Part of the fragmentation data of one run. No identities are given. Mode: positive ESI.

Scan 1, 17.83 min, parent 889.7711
w, up to 10% at m/z 758.317 728.367 637.734 614.287 487.216 374.219 356.184 227.106 147.074 142.079.
m, 10 to 30% at m/z 857.421 372.184 245.130.
vs, over 70% at m/z 244.130.

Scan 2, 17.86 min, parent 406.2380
m, 10 to 30% at m/z 395.184 323.214 285.163 252.137 246.192 245.187 230.110 198.129 197.126 169.132 120.081.
s, 30 to 70% at m/z 155.081 127.085.
vs, over 70% at m/z 132.102.

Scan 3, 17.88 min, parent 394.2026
m, 10 to 30% at m/z 202.125 184.099 166.084 157.102 155.119 142.085 121.087 113.103 110.069.
s, 30 to 70% at m/z 183.113 141.102 120.081.
vs, over 70% at m/z 201.123 156.103.

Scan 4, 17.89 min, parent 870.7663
m, 10 to 30% at m/z 863.420 614.301 538.221 390.182 355.158 280.146 279.135 244.131 227.118 182.082 136.076.
s, 30 to 70% at m/z 408.194 226.118.
vs, over 70% at m/z 407.192.

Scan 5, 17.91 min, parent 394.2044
m, 10 to 30% at m/z 270.178 197.095 184.102 183.118 175.087 166.086 156.100 155.117 141.100 138.095 129.103 103.054.
s, 30 to 70% at m/z 120.080.
vs, over 70% at m/z 201.122.

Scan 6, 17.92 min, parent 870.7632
w, up to 10% at m/z 486.241 310.143.
m, 10 to 30% at m/z 615.303 608.783 511.266 390.165 389.186 292.101 229.157 226.120 182.078.
s, 30 to 70% at m/z 408.196 136.076.
vs, over 70% at m/z 407.193.

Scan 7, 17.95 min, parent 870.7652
m, 10 to 30% at m/z 863.420 615.309 614.289 510.738 486.220 415.253 390.188 229.154 227.125 182.081.
s, 30 to 70% at m/z 408.197 389.183 226.120.
vs, over 70% at m/z 407.193.

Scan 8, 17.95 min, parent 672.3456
m, 10 to 30% at m/z 468.239 440.252 416.239 355.166 337.146 279.113 241.080 240.097 205.098 159.093.
s, 30 to 70% at m/z 258.110 211.145 183.149.
vs, over 70% at m/z 415.233.

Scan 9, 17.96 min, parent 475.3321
m, 10 to 30% at m/z 209.073 199.178.
s, 30 to 70% at m/z 365.657 265.151 243.099 223.065 217.134 214.101 185.162 159.088 136.078 120.080 118.097.
vs, over 70% at m/z 200.141.

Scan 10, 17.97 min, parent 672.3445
m, 10 to 30% at m/z 355.159 318.182 279.115 258.109 251.122 240.095 205.096 159.093 120.081.
s, 30 to 70% at m/z 416.238 337.149 211.144 183.149.
vs, over 70% at m/z 415.233.

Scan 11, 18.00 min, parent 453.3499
w, up to 10% at m/z 136.076.
m, 10 to 30% at m/z 336.226 326.278 255.146 227.173 226.193 182.153 173.128 120.079 100.111.
s, 30 to 70% at m/z 435.331 209.165.
vs, over 70% at m/z 453.344 210.150.

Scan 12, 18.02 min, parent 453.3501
m, 10 to 30% at m/z 336.227 255.142 228.158 199.177 173.128 120.081 115.086 100.111.
s, 30 to 70% at m/z 435.335 326.279 226.191.
vs, over 70% at m/z 453.344 210.149 209.165.

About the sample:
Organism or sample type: Homo sapiens
Instrument: maXis
Study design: Sputum samples from people with cystic fibrosis are compared with samples from non-CF (healthy) individuals by LC-MS/MS on a maXis instrument. The design supports a comparison of disease groups.
Clinical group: cystic fibrosis
Method: maXis instrument, HPLC
Material: sputum
Data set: CF sputum HPLC CF v non-CF maxis
Accession: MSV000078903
